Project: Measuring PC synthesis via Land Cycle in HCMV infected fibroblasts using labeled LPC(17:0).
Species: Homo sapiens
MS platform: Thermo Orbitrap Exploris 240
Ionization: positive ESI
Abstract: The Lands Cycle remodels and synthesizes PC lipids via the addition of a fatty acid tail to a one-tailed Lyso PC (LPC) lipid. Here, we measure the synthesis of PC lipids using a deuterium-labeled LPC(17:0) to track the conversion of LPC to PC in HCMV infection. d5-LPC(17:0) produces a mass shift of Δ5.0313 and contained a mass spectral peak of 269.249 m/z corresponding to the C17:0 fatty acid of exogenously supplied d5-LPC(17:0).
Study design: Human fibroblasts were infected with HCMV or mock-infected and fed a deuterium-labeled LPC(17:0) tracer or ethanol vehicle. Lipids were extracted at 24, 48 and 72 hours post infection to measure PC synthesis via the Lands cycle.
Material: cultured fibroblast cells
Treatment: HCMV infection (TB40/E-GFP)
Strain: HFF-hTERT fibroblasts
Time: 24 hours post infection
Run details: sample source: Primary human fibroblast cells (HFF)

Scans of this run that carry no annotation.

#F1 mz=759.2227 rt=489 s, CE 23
* 184.073 | 100
* 185.077 | 4
* 281.051 | 4
* 299.062 | 10
* 300.062 | 5
* 355.070 | 3
* 356.070 | 2
* 359.029 | 3
* 415.037 | 3
* 416.037 | 3
* 429.088 | 4
* 430.090 | 4
* 504.108 | 4

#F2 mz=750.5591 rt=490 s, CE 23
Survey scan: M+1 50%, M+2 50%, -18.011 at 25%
* 88.112 | 100
* 184.073 | 13
* 185.077 | 3
* 361.273 | 2
* 387.289 | 2
* 551.326 | 3
* 607.391 | 13
* 626.583 | 8
* 663.454 | 17

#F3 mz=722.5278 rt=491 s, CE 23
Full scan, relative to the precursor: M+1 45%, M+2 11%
* 184.073 | 5
* 551.328 | 16
* 607.390 | 67
* 608.394 | 2
* 663.453 | 100
* 664.459 | 3
* 722.523 | 5

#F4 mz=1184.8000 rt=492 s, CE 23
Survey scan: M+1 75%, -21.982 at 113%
* 184.073 | 1
* 809.648 | 1
* 1022.744 | 1
* 1184.797 | 100

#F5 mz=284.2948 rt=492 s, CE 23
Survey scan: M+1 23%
* 284.295 | 100

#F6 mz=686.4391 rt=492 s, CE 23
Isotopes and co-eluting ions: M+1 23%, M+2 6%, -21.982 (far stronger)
* 221.084 | 1
* 355.070 | 1
* 356.071 | 1
* 357.068 | 2
* 359.029 | 1
* 360.028 | 1
* 361.026 | 1
* 429.089 | 2
* 430.088 | 1
* 431.087 | 4
* 686.438 | 100

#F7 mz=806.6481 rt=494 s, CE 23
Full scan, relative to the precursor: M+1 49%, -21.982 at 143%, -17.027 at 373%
* 184.073 | 1
* 806.648 | 100

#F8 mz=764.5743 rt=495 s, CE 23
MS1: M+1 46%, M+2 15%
* 184.073 | 100
* 631.565 | 6
* 631.623 | 4

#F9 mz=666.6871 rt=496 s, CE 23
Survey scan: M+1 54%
* 102.128 | 27
* 163.910 | 3
* 229.112 | 3
* 281.296 | 10
* 282.279 | 4
* 299.058 | 3
* 299.305 | 11
* 309.327 | 7
* 315.233 | 3
* 325.929 | 3
* 327.337 | 12
* 497.272 | 12
* 498.275 | 8
* 552.331 | 6
* 553.334 | 29
* 554.338 | 43
* 565.567 | 100
* 566.571 | 5
* 609.396 | 21
* 610.401 | 76
* 611.404 | 6
* 648.629 | 4

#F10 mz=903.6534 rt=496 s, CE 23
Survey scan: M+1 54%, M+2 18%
* 652.600 | 7
* 776.592 | 49
* 777.597 | 5
* 835.666 | 100
* 836.674 | 9
* 903.655 | 2

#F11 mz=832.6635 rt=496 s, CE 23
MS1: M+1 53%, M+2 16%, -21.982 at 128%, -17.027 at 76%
* 184.073 | 1
* 355.070 | 1
* 630.617 | 1
* 803.120 | 1
* 803.622 | 1
* 832.662 | 100

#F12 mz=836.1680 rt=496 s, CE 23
* 652.600 | 31
* 653.604 | 10
* 776.592 | 100
* 777.596 | 45

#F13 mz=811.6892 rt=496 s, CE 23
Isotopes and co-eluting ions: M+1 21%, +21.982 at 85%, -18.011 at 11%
* 86.096 | 3
* 146.982 | 4
* 184.073 | 100
* 207.998 | 8
* 264.269 | 31
* 265.272 | 18
* 282.279 | 3
* 601.611 | 3
* 612.607 | 2
* 613.611 | 17
* 615.629 | 3
* 627.532 | 4
* 628.535 | 6
* 628.593 | 6
* 630.618 | 4
* 631.621 | 30
* 751.587 | 4
* 752.524 | 7
* 752.586 | 23
* 793.675 | 29

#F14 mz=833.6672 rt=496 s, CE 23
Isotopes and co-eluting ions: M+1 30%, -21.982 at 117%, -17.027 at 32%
* 355.070 | 1
* 356.070 | 1
* 630.618 | 1
* 631.621 | 1
* 774.579 | 1
* 803.623 | 1
* 804.124 | 1
* 833.666 | 100

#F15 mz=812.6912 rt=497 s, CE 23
* 184.073 | 100

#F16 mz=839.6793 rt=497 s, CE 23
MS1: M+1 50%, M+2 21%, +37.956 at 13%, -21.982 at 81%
* 184.073 | 100
* 185.077 | 2
* 210.070 | 3
* 654.552 | 3
* 656.614 | 3
* 780.606 | 6
* 821.670 | 94
* 822.672 | 5
* 835.664 | 2

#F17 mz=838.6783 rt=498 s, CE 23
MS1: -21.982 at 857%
* 184.073 | 100
* 207.998 | 7
* 652.601 | 3
* 653.548 | 13
* 653.606 | 5
* 654.607 | 9
* 655.552 | 2
* 655.612 | 16
* 770.603 | 3
* 776.593 | 2
* 778.600 | 22
* 779.603 | 95
* 820.673 | 56
* 821.671 | 25
* 835.662 | 5
* 838.683 | 85

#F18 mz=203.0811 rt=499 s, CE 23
* 47.956 | 1
* 57.022 | 1
* 81.099 | 1
* 131.169 | 1
* 139.887 | 1
* 203.081 | 100

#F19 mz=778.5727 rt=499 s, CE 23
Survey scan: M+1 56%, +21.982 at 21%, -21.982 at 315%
* 102.128 | 2
* 120.966 | 3
* 145.998 | 3
* 164.008 | 21
* 184.074 | 6
* 185.076 | 2
* 387.289 | 2
* 469.269 | 2
* 500.300 | 2
* 593.544 | 1
* 615.574 | 5
* 637.552 | 7
* 653.604 | 10
* 654.607 | 30
* 680.566 | 2
* 735.530 | 67
* 736.530 | 2
* 775.726 | 1
* 778.579 | 100

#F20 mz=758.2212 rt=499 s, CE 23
* 149.045 | 5
* 167.055 | 4
* 184.073 | 100
* 221.084 | 9
* 225.043 | 4
* 239.095 | 7
* 281.051 | 16
* 295.103 | 4
* 299.062 | 41
* 339.290 | 2
* 340.292 | 3
* 341.019 | 5
* 355.070 | 18
* 359.028 | 15
* 364.261 | 4
* 365.265 | 4
* 365.305 | 8
* 366.308 | 11
* 367.321 | 15
* 368.324 | 17
* 390.277 | 4
* 391.281 | 2
* 392.292 | 3
* 393.302 | 2
* 393.336 | 18
* 394.339 | 25
* 395.344 | 3
* 415.036 | 15
* 429.089 | 25
* 503.108 | 22
* 616.572 | 4
* 617.586 | 14
* 758.225 | 3

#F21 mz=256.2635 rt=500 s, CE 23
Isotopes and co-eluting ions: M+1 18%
* 256.263 | 100

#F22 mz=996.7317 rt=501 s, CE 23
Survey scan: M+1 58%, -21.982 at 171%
* 996.732 | 100

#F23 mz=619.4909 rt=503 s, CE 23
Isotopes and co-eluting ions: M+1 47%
* 619.490 | 100

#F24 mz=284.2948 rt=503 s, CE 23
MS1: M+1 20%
* 284.295 | 100

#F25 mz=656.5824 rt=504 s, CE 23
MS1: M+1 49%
* 88.112 | 52
* 108.889 | 28
* 119.962 | 29
* 264.268 | 71
* 320.350 | 27
* 432.903 | 34
* 638.608 | 60
* 656.577 | 100

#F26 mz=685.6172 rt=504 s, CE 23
* 73.047 | 4
* 88.112 | 28
* 89.115 | 3
* 149.045 | 4
* 152.867 | 3
* 177.893 | 3
* 221.084 | 17
* 222.087 | 4
* 223.083 | 3
* 225.043 | 9
* 239.095 | 14
* 240.096 | 7
* 281.052 | 3
* 295.103 | 5
* 299.061 | 6
* 300.062 | 6
* 307.789 | 3
* 341.018 | 11
* 342.018 | 5
* 355.070 | 41
* 356.070 | 38
* 357.067 | 17
* 359.029 | 33
* 360.029 | 27
* 361.027 | 11
* 429.089 | 61
* 430.089 | 100
* 431.087 | 45
* 475.511 | 3
* 477.004 | 3
* 490.058 | 5

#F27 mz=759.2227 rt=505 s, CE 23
* 149.045 | 4
* 184.073 | 100
* 185.077 | 2
* 221.084 | 4
* 225.043 | 2
* 239.095 | 3
* 281.051 | 7
* 282.053 | 5
* 299.062 | 23
* 300.063 | 9
* 341.019 | 2
* 355.070 | 7
* 356.070 | 7
* 359.029 | 5
* 360.030 | 4
* 415.036 | 6
* 416.036 | 7
* 429.088 | 8
* 430.090 | 11
* 503.107 | 7
* 504.108 | 11
* 617.587 | 5

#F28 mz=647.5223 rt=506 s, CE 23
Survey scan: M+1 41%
* 647.522 | 100

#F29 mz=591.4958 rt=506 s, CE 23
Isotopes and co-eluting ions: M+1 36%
* 335.257 | 1
* 591.499 | 100

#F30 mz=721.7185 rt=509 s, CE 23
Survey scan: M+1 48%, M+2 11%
* 97.926 | 12
* 108.048 | 13
* 110.015 | 12
* 130.911 | 15
* 146.162 | 12
* 184.073 | 100
* 185.077 | 15
* 202.078 | 69
* 318.878 | 13
* 418.669 | 17
* 675.440 | 13

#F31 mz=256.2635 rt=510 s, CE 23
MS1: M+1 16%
* 202.078 | 1
* 256.263 | 100

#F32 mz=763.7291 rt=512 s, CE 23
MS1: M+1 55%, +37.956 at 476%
* 102.128 | 55
* 103.001 | 4
* 184.073 | 100
* 185.077 | 18
* 202.078 | 16
* 203.081 | 5
* 300.061 | 4
* 301.061 | 11
* 302.060 | 5
* 358.071 | 4
* 365.185 | 3
* 380.352 | 33
* 419.033 | 5
* 421.221 | 4
* 432.087 | 5
* 490.751 | 3
* 508.103 | 4
* 578.523 | 23
* 607.395 | 4
* 640.601 | 10
* 644.599 | 7
* 663.450 | 9

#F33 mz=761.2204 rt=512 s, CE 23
* 184.073 | 100
* 185.077 | 5
* 299.062 | 4
* 300.062 | 2
* 301.058 | 2
* 506.105 | 3

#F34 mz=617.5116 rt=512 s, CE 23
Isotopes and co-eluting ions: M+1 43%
* 202.078 | 1
* 617.511 | 100

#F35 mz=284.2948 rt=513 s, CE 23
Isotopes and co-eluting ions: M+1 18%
* 202.078 | 1
* 284.294 | 100

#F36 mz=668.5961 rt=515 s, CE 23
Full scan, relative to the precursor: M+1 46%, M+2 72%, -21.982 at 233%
* 202.077 | 1
* 668.594 | 100

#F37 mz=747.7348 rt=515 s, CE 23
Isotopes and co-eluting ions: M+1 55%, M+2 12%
* 184.073 | 100
* 185.077 | 10
* 202.078 | 7
* 329.717 | 2
* 606.551 | 11
* 617.513 | 4
* 628.604 | 5
* 654.888 | 2
* 701.463 | 4

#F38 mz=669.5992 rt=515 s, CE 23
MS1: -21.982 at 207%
* 202.078 | 1
* 669.598 | 100

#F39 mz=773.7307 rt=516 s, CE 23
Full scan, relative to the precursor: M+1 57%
* 83.102 | 3
* 102.128 | 73
* 111.873 | 2
* 184.073 | 100
* 185.077 | 5
* 202.078 | 12
* 203.083 | 3
* 614.624 | 10
* 632.572 | 4
* 632.633 | 39
* 633.580 | 5
* 649.387 | 3
* 682.912 | 3

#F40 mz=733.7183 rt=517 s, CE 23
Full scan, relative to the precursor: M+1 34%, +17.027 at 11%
* 184.073 | 100
* 185.077 | 9
* 202.078 | 10
* 341.305 | 2
* 342.310 | 2
* 593.583 | 4
